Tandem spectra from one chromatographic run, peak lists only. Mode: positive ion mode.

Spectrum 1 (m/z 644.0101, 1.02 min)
644.008 (1000)  639.976 (47)  637.970 (44)  622.028 (98)  619.943 (67)  604.029 (131)  603.907 (58)  603.024 (64)  602.017 (286)  542.086 (98)  538.714 (45)  538.012 (123)  535.959 (94)  518.013 (74)  502.004 (102)  501.798 (112)  501.199 (36)  501.007 (68)  478.975 (83)  331.951 (127)  319.077 (94)  290.998 (58)  276.990 (117)  270.922 (69)  209.948 (57)

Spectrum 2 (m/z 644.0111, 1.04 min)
644.005 (1000)  640.985 (73)  639.952 (49)  637.991 (160)  603.017 (65)  602.029 (503)  596.731 (71)  582.005 (135)  561.993 (80)  557.268 (127)  541.732 (136)  537.991 (105)  459.827 (95)  458.789 (87)  457.992 (105)  455.981 (222)  440.864 (129)  411.979 (85)  407.017 (93)  353.023 (178)  311.726 (53)  309.956 (127)  299.993 (176)  281.929 (195)  242.928 (104)  212.974 (135)

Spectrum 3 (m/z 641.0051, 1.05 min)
639.251 (60)  619.962 (81)  604.026 (167)  603.027 (98)  602.082 (239)  602.019 (1000)  601.788 (86)  542.004 (101)  540.664 (84)  538.011 (131)  509.148 (96)  504.714 (113)  477.977 (89)  456.673 (65)  446.785 (82)  436.026 (131)  421.852 (86)  372.816 (158)  351.763 (103)  347.091 (156)  330.940 (50)  330.833 (108)  235.107 (101)

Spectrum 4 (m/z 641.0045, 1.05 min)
603.033 (487)  602.101 (170)  602.025 (1000)  540.000 (162)  538.003 (150)  529.796 (127)  505.914 (135)  484.778 (66)  476.057 (124)  415.975 (89)  397.063 (150)  374.018 (79)  363.806 (107)  319.204 (195)  275.893 (137)

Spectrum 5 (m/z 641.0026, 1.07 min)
641.007 (623)  625.202 (162)  624.206 (150)  622.691 (251)  617.785 (115)  603.014 (327)  602.022 (1000)  601.915 (147)  600.706 (218)  540.999 (112)  509.177 (142)  465.479 (168)  458.827 (124)  454.001 (180)  431.047 (168)  430.949 (369)  414.957 (159)  413.018 (127)  395.026 (124)

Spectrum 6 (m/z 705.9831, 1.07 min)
705.979 (804)  688.048 (46)  685.959 (49)  677.977 (62)  657.988 (46)  644.996 (45)  644.011 (1000)  622.022 (64)  610.980 (48)  603.011 (67)  602.044 (154)  582.028 (114)  539.979 (48)  518.016 (110)  510.952 (86)  495.275 (50)  449.773 (63)  442.958 (47)  379.916 (37)

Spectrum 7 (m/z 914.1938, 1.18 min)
912.229 (88)  870.727 (117)  869.047 (113)  863.021 (80)  855.313 (68)  815.903 (95)  678.330 (95)  658.975 (81)  653.931 (100)  645.044 (178)  644.076 (154)  644.026 (293)  602.023 (118)  570.779 (91)  495.792 (46)  495.024 (166)  431.935 (74)  422.007 (68)  311.964 (98)  309.175 (120)  296.971 (74)  294.176 (457)  293.172 (1000)  292.972 (107)  292.159 (118)  291.157 (112)  240.091 (85)  230.877 (100)

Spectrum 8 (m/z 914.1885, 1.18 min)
796.827 (64)  696.722 (47)  695.957 (72)  679.989 (76)  649.608 (65)  645.019 (85)  644.066 (93)  644.022 (216)  636.062 (103)  635.630 (115)  622.025 (99)  602.825 (100)  602.036 (81)  583.045 (70)  574.005 (83)  573.964 (75)  566.919 (63)  554.985 (57)  504.690 (60)  294.184 (209)  293.173 (1000)  293.138 (49)  291.161 (74)  136.913 (128)

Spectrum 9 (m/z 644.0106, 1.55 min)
644.010 (1000)  640.997 (89)  620.985 (87)  619.265 (65)  604.034 (57)  603.070 (50)  603.017 (129)  602.026 (320)  597.976 (78)  584.059 (90)  583.029 (68)  581.984 (55)  579.963 (51)  542.004 (78)  540.029 (114)  519.993 (50)  497.988 (80)  460.843 (79)  455.982 (144)  422.830 (62)  382.822 (84)  350.930 (61)  350.893 (115)  304.906 (54)  186.960 (126)

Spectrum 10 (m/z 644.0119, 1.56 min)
644.013 (1000)  617.972 (107)  603.023 (146)  602.036 (511)  578.947 (118)  562.026 (121)  540.009 (112)  536.003 (61)  519.008 (48)  517.998 (75)  501.148 (173)  496.992 (119)  477.993 (42)  434.963 (72)  429.800 (106)  414.834 (66)  396.139 (104)  371.352 (118)  301.196 (52)  288.990 (100)  273.005 (89)  126.004 (122)  103.987 (225)

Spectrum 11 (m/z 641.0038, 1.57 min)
641.004 (161)  624.013 (79)  619.972 (68)  604.030 (71)  603.024 (50)  602.023 (1000)  601.948 (68)  582.008 (228)  564.818 (65)  562.004 (81)  539.992 (56)  538.013 (94)  529.743 (102)  528.799 (103)  475.958 (52)  373.933 (73)  371.965 (94)  342.255 (40)  325.969 (74)  287.031 (56)

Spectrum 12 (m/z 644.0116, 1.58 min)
644.018 (1000)  641.168 (97)  641.025 (105)  605.043 (88)  603.046 (187)  602.020 (617)  601.960 (57)  599.970 (98)  590.588 (43)  584.019 (56)  582.026 (63)  541.999 (42)  539.000 (51)  538.958 (60)  521.997 (53)  517.996 (56)  455.979 (70)  415.955 (90)  375.954 (61)  370.809 (89)  355.949 (41)  337.109 (83)  282.856 (68)  274.922 (105)

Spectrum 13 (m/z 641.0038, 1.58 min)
637.985 (175)  637.936 (169)  624.122 (185)  619.976 (188)  617.996 (154)  612.150 (157)  603.022 (141)  602.028 (1000)  582.014 (166)  571.044 (83)  562.013 (114)  539.998 (157)  517.990 (172)  393.076 (182)  391.975 (219)  344.953 (175)  314.853 (191)

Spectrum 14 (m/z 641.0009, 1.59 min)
640.996 (165)  622.026 (127)  604.019 (93)  603.039 (370)  603.003 (131)  602.029 (1000)  581.959 (118)  581.095 (122)  561.996 (100)  518.005 (93)  482.751 (154)  455.914 (83)  435.977 (80)  426.013 (91)  418.861 (122)  413.277 (102)  371.972 (103)  371.204 (87)  368.863 (127)  309.852 (89)  234.093 (131)  144.977 (87)

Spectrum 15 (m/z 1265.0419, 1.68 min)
1186.786 (46)  1137.463 (47)  1100.753 (91)  815.690 (102)  648.779 (37)  645.007 (237)  644.013 (1000)  643.660 (76)  604.819 (73)  602.609 (62)  573.284 (52)  572.661 (69)  390.939 (89)

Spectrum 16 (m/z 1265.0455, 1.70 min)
1138.587 (50)  1094.650 (56)  1052.705 (72)  1008.556 (37)  877.479 (48)  836.614 (74)  764.136 (100)  753.064 (72)  646.891 (34)  646.019 (38)  645.018 (152)  644.903 (67)  644.794 (70)  644.013 (1000)  622.013 (54)  481.656 (60)  223.135 (120)

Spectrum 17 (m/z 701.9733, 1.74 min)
669.147 (62)  644.016 (1000)  602.022 (229)  582.007 (37)  518.003 (88)

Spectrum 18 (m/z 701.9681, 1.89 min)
648.032 (73)  645.015 (56)  644.012 (1000)  643.895 (47)  636.273 (56)  622.009 (66)  602.964 (71)  602.672 (66)  602.018 (447)  584.719 (51)  582.015 (119)  562.015 (55)  520.002 (74)  477.980 (62)  415.984 (111)  288.931 (99)  174.992 (99)

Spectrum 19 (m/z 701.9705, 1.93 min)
697.990 (101)  686.017 (89)  679.986 (138)  645.021 (143)  644.014 (1000)  643.878 (71)  639.964 (46)  630.162 (74)  623.065 (85)  616.698 (74)  602.085 (98)  602.023 (335)  595.965 (82)  582.011 (81)  578.107 (105)  562.900 (109)  556.968 (63)  552.739 (87)  545.992 (55)  533.721 (112)  520.731 (68)  497.257 (81)  480.734 (53)  433.025 (153)  412.897 (74)  399.129 (78)  333.941 (75)  213.002 (71)

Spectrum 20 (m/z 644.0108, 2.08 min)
644.015 (1000)  640.987 (112)  638.969 (62)  621.939 (67)  620.115 (73)  619.964 (71)  619.834 (89)  617.956 (66)  607.931 (81)  603.023 (144)  602.987 (58)  602.025 (687)  601.652 (59)  580.975 (92)  562.009 (62)  540.008 (88)  518.003 (121)  483.101 (95)  456.010 (98)  430.741 (89)  401.161 (87)  393.990 (82)  371.974 (62)  300.979 (108)  290.982 (94)  290.922 (89)  271.317 (62)  134.040 (69)

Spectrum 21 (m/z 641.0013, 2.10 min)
641.003 (162)  631.014 (108)  617.964 (77)  603.215 (36)  603.068 (56)  603.024 (57)  602.026 (1000)  601.640 (53)  579.842 (73)  562.025 (68)  561.987 (54)  548.021 (53)  538.029 (46)  521.987 (54)  491.087 (50)  485.813 (46)  433.145 (82)  432.899 (57)  350.851 (76)  324.269 (59)  248.983 (62)

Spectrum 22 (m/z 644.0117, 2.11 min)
644.012 (405)  639.995 (37)  622.046 (58)  619.976 (64)  617.965 (57)  603.013 (115)  602.153 (62)  602.021 (1000)  582.018 (55)  561.940 (40)  538.028 (46)  538.003 (47)  519.020 (51)  517.990 (35)  514.791 (33)  508.738 (39)  481.974 (47)  477.971 (51)  456.002 (40)  441.790 (51)  432.950 (59)  412.959 (48)  358.177 (36)  310.003 (54)  287.002 (76)  226.918 (53)  208.967 (41)

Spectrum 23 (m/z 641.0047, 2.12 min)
622.015 (49)  603.039 (87)  602.181 (37)  602.115 (46)  602.022 (1000)  601.941 (45)  593.972 (51)  589.885 (145)  582.014 (142)  539.996 (66)  537.999 (113)  517.989 (178)  506.880 (54)  506.750 (63)  505.928 (71)  500.939 (99)  489.836 (38)  456.969 (81)  455.177 (104)  437.042 (112)

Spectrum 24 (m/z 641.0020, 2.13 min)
619.978 (129)  603.009 (162)  602.140 (34)  602.021 (1000)  598.817 (31)  582.034 (68)  540.025 (80)  539.974 (62)  494.941 (68)  477.913 (42)  440.867 (127)  403.480 (45)  395.965 (65)  371.952 (128)  352.033 (53)  331.009 (192)  324.759 (84)  312.092 (106)  263.890 (115)  120.994 (54)

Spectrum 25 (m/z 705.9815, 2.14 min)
705.982 (916)  696.954 (71)  687.992 (96)  685.969 (151)  683.985 (101)  659.977 (78)  657.988 (127)  645.961 (84)  644.011 (1000)  643.910 (78)  639.974 (71)  621.988 (75)  617.973 (96)  603.016 (122)  602.088 (136)  602.019 (672)  573.947 (86)  540.005 (109)  531.128 (73)  508.777 (109)  496.764 (106)  478.984 (91)  476.020 (122)  467.957 (118)  467.083 (124)  455.962 (71)  327.881 (84)  251.064 (141)

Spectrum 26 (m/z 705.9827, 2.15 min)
705.982 (1000)  688.978 (74)  685.984 (196)  685.908 (71)  665.902 (93)  659.966 (80)  645.042 (88)  644.012 (633)  622.037 (215)  619.966 (111)  603.016 (169)  602.105 (71)  602.033 (479)  581.411 (69)  571.976 (79)  562.011 (68)  549.090 (124)  536.847 (158)  520.017 (98)  519.016 (69)  467.772 (108)  455.999 (109)  396.954 (72)  391.008 (88)  384.772 (121)  376.869 (84)  309.951 (95)  206.969 (124)

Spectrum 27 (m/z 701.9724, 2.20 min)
657.984 (111)  644.996 (152)  644.006 (1000)  624.036 (61)  622.037 (194)  602.013 (215)  552.181 (63)  552.034 (64)  547.967 (106)  540.001 (84)  538.875 (52)  522.780 (82)  425.920 (79)  398.896 (98)  300.014 (91)

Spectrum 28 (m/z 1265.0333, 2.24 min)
1098.779 (55)  1097.581 (43)  855.814 (61)  646.021 (90)  645.093 (51)  645.001 (156)  644.010 (1000)  643.922 (53)  625.375 (66)  613.681 (68)  603.871 (65)  594.916 (40)  583.632 (64)  582.958 (106)  581.472 (68)  540.017 (115)  495.718 (54)  260.050 (111)  216.918 (159)

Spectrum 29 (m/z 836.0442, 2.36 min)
760.843 (83)  745.075 (132)  731.925 (116)  713.988 (65)  669.226 (85)  650.953 (105)  645.009 (164)  644.003 (99)  614.964 (158)  612.276 (53)  608.720 (112)  598.024 (166)  555.123 (114)  494.004 (114)  458.056 (217)  446.896 (136)  404.835 (132)  398.856 (101)  340.032 (124)  295.952 (118)  216.031 (280)  215.028 (1000)  214.917 (148)  213.113 (77)  208.862 (116)

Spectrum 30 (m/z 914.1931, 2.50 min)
823.082 (50)  808.069 (50)  760.994 (51)  741.890 (65)  693.954 (74)  684.005 (69)  681.013 (42)  645.011 (96)  644.007 (478)  643.943 (48)  632.140 (35)  619.972 (60)  608.941 (45)  512.021 (73)  511.570 (63)  491.378 (46)  479.041 (52)  477.549 (90)  295.202 (92)  294.190 (113)  294.170 (66)  293.174 (1000)  293.125 (106)  292.156 (328)  291.156 (497)  290.924 (71)  266.093 (102)  162.047 (51)

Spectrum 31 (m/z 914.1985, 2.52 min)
747.791 (56)  736.941 (55)  731.211 (34)  714.835 (61)  700.731 (43)  695.965 (70)  682.949 (50)  645.018 (145)  644.966 (70)  644.006 (783)  627.087 (76)  622.020 (35)  604.824 (31)  581.870 (34)  543.410 (42)  541.761 (64)  498.777 (77)  486.066 (32)  323.053 (53)  295.189 (80)  294.175 (269)  293.176 (1000)  291.157 (250)

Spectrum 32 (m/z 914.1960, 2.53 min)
755.027 (76)  744.748 (41)  648.975 (50)  646.007 (44)  645.002 (129)  644.016 (603)  622.064 (51)  614.145 (51)  599.881 (46)  590.745 (32)  573.644 (36)  567.936 (40)  548.022 (50)  526.974 (56)  524.710 (58)  482.029 (41)  467.960 (33)  424.113 (42)  324.047 (53)  323.054 (45)  308.991 (97)  294.177 (134)  294.131 (38)  293.171 (1000)  291.154 (234)  248.913 (63)  224.871 (58)

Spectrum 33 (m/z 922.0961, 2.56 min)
861.185 (30)  847.483 (44)  748.863 (34)  739.428 (55)  723.733 (52)  693.930 (54)  668.109 (62)  652.718 (48)  644.023 (73)  597.008 (31)  303.071 (123)  302.074 (231)  301.116 (48)  301.068 (1000)  226.024 (116)  223.149 (50)

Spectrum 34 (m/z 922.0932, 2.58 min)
890.318 (33)  866.620 (30)  697.753 (43)  649.820 (36)  644.017 (45)  543.963 (31)  526.416 (34)  303.117 (31)  303.065 (124)  302.081 (119)  301.069 (1000)  301.025 (59)  208.016 (43)

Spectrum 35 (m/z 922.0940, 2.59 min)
894.717 (52)  832.084 (50)  827.973 (59)  738.872 (56)  719.100 (48)  715.024 (48)  691.150 (81)  651.031 (52)  608.871 (82)  587.481 (111)  586.724 (61)  568.582 (73)  555.017 (54)  526.482 (75)  515.015 (50)  510.918 (50)  468.083 (77)  439.772 (67)  357.049 (62)  354.400 (70)  340.027 (48)  305.141 (77)  303.955 (62)  303.068 (100)  302.916 (83)  302.078 (308)  301.175 (60)  301.075 (1000)

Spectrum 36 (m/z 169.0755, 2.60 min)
169.074 (1000)  142.883 (56)  115.054 (187)

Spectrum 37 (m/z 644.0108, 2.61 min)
644.008 (644)  639.984 (243)  622.037 (181)  619.982 (95)  603.013 (138)  602.021 (1000)  597.154 (102)  583.258 (154)  583.015 (109)  582.034 (231)  562.024 (147)  561.937 (113)  460.920 (150)  437.138 (116)  426.009 (141)  417.968 (93)  409.163 (123)  400.911 (113)  393.965 (152)  333.942 (104)  311.959 (132)  306.986 (131)  288.883 (115)  255.116 (199)  209.073 (111)  208.963 (156)  204.982 (113)  144.099 (136)

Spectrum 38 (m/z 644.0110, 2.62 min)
644.013 (984)  640.991 (172)  639.971 (337)  637.968 (158)  603.030 (201)  602.027 (1000)  600.284 (87)  582.014 (350)  563.020 (146)  562.007 (101)  560.988 (113)  540.008 (113)  539.962 (127)  522.001 (94)  518.992 (133)  518.001 (101)  501.992 (124)  490.020 (122)  437.088 (93)  393.965 (156)  327.954 (99)  327.083 (87)  320.005 (178)  302.711 (186)  269.927 (118)  202.116 (101)  186.967 (113)  125.990 (130)

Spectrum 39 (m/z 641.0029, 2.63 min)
622.142 (81)  617.960 (35)  613.417 (45)  604.033 (66)  603.027 (116)  602.017 (1000)  601.840 (103)  582.015 (99)  543.002 (62)  542.031 (44)  540.004 (35)  538.010 (48)  537.779 (31)  519.986 (93)  502.845 (101)  470.557 (88)  456.011 (84)  455.872 (58)  441.947 (89)  436.006 (72)  430.697 (78)  404.013 (89)  373.962 (86)  371.984 (99)  301.073 (70)  166.897 (57)

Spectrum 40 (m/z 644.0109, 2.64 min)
644.018 (689)  637.980 (250)  621.993 (106)  602.019 (1000)  599.863 (97)  582.017 (178)  561.959 (92)  550.070 (125)  540.010 (125)  538.032 (175)  517.009 (118)  497.981 (138)  485.051 (130)  467.038 (97)  448.473 (86)  445.983 (93)  443.002 (104)  419.884 (129)  398.978 (111)  393.974 (104)  391.981 (185)  364.913 (95)  353.984 (88)  338.142 (132)  337.080 (183)  288.107 (180)  257.035 (122)  229.037 (127)

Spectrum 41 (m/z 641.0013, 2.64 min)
627.137 (59)  619.957 (35)  603.026 (133)  602.022 (1000)  582.018 (89)  581.929 (66)  572.980 (41)  562.017 (50)  547.981 (40)  546.932 (32)  539.995 (124)  537.982 (37)  499.989 (41)  498.044 (50)  492.988 (44)  473.998 (50)  456.003 (72)  415.965 (56)  395.972 (55)  393.011 (31)  391.052 (38)  381.093 (40)  339.847 (40)  321.003 (69)  300.989 (67)  175.116 (61)  142.050 (57)

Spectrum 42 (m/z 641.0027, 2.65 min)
641.006 (192)  633.246 (70)  603.020 (121)  602.029 (1000)  598.999 (63)  582.019 (79)  558.008 (96)  554.240 (50)  542.032 (111)  540.017 (73)  519.141 (79)  518.017 (41)  472.697 (135)  452.055 (53)  436.032 (78)  427.237 (82)  411.100 (180)  408.037 (61)  394.095 (66)  379.078 (60)  373.353 (107)  327.018 (126)  325.032 (75)  257.048 (48)  240.986 (118)  235.051 (107)  166.093 (126)

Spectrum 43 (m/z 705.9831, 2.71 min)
685.986 (173)  667.227 (76)  657.973 (96)  652.249 (96)  645.093 (124)  644.013 (1000)  643.944 (78)  643.888 (151)  639.958 (227)  622.029 (163)  603.008 (125)  602.009 (64)  538.996 (98)  536.113 (94)  534.944 (88)  455.993 (180)  444.152 (127)  439.110 (78)  419.127 (117)  402.066 (124)  394.962 (83)  380.175 (71)  380.074 (76)  329.012 (76)  310.174 (106)  291.084 (100)  243.070 (88)  188.011 (98)

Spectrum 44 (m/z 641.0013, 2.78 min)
637.997 (50)  637.974 (42)  622.037 (90)  620.385 (55)  620.211 (49)  618.223 (56)  603.024 (147)  602.024 (1000)  601.982 (106)  597.953 (51)  588.572 (55)  582.011 (121)  540.008 (45)  538.002 (69)  522.152 (44)  518.169 (51)  517.989 (43)  514.106 (40)  507.759 (48)  501.991 (92)  475.973 (43)  456.035 (73)  453.395 (51)  415.965 (55)  404.047 (55)  396.983 (53)  393.962 (44)  168.001 (48)

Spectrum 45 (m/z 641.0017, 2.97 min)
640.995 (117)  637.976 (47)  619.981 (68)  606.046 (36)  604.032 (42)  603.018 (103)  602.021 (1000)  585.991 (38)  582.015 (97)  562.008 (31)  556.753 (39)  521.982 (61)  489.030 (31)  464.917 (34)  449.114 (34)  448.267 (34)  432.974 (32)  393.978 (41)  351.967 (31)  320.989 (42)  319.982 (32)  297.983 (37)

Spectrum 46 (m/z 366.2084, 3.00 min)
341.240 (106)  331.192 (97)  321.192 (102)  319.189 (155)  311.164 (85)  310.155 (219)  309.154 (209)  307.157 (104)  279.136 (103)  261.131 (406)  261.061 (86)  246.131 (132)  239.132 (90)  222.023 (111)  220.104 (168)  213.117 (88)  209.103 (263)  208.142 (85)  208.098 (1000)  179.942 (110)  167.063 (120)  163.145 (126)  149.073 (94)  148.071 (146)  137.077 (142)  135.065 (80)  116.071 (206)  110.071 (271)

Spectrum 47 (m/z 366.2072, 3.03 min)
364.366 (98)  364.300 (102)  341.131 (115)  330.137 (140)  323.227 (213)  312.088 (64)  309.157 (170)  307.158 (134)  293.036 (79)  279.153 (236)  270.153 (140)  261.141 (116)  251.152 (116)  235.184 (107)  223.154 (283)  221.135 (140)  220.107 (88)  214.924 (132)  213.120 (73)  211.141 (72)  208.096 (1000)  195.171 (131)  185.101 (86)  177.041 (100)  170.855 (125)  148.070 (231)  144.102 (254)  138.067 (240)

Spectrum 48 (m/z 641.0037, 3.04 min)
641.000 (242)  638.442 (44)  631.006 (51)  623.015 (67)  622.047 (36)  605.739 (41)  603.019 (131)  602.094 (47)  602.022 (1000)  593.575 (36)  593.231 (49)  582.030 (83)  557.962 (44)  540.046 (39)  540.005 (90)  538.009 (52)  517.990 (56)  472.862 (49)  468.963 (43)  455.981 (117)  439.907 (56)  432.489 (53)  423.165 (53)  415.960 (42)  365.201 (42)  318.875 (56)  300.991 (47)  250.023 (65)

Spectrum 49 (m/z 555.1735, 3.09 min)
507.079 (57)  494.199 (53)  435.112 (71)  384.101 (64)  383.110 (155)  381.170 (94)  343.126 (59)  312.992 (77)  305.098 (52)  293.182 (82)  270.091 (95)  266.975 (68)  265.057 (135)  259.070 (78)  248.071 (171)  247.052 (1000)  230.034 (64)  229.079 (64)  229.040 (572)  221.067 (152)  214.126 (85)  211.027 (617)  203.073 (78)  201.014 (46)  185.037 (96)  167.029 (84)  134.932 (110)

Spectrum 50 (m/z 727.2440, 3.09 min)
664.881 (64)  541.243 (91)  493.168 (89)  446.004 (74)  403.137 (156)  402.113 (171)  401.112 (308)  397.048 (82)  384.111 (275)  383.381 (78)  383.098 (1000)  374.814 (97)  365.069 (117)  359.068 (65)  349.145 (66)  343.763 (109)  320.021 (66)  310.166 (72)  308.083 (78)  266.064 (88)  265.057 (219)  258.088 (66)  249.050 (72)  248.053 (145)  247.048 (950)  229.042 (371)  211.031 (381)  162.059 (110)

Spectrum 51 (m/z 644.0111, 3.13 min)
644.017 (1000)  641.966 (81)  637.998 (103)  607.217 (69)  602.028 (404)  601.935 (130)  584.051 (72)  582.020 (80)  562.026 (72)  561.956 (70)  542.002 (68)  539.997 (72)  517.995 (86)  482.958 (73)  453.150 (81)  417.144 (86)  393.961 (76)  342.895 (87)  330.939 (81)  309.952 (102)  297.001 (73)  294.941 (93)  248.922 (99)  227.992 (116)  216.053 (75)  196.115 (137)  185.941 (110)  125.990 (99)

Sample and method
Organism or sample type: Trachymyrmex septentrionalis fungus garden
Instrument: maXis
Preparation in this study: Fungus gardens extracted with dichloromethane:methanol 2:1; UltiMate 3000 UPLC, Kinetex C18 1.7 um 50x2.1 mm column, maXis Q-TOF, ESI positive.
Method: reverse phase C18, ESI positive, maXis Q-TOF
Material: fungus garden
Extract: dichloromethane-methanol 2:1
Latitude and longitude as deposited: 33.08 N, 81.77 W
Project: IIN - Fungus-growing T. septentrionalis Gardens Extracts LC-MS/MS
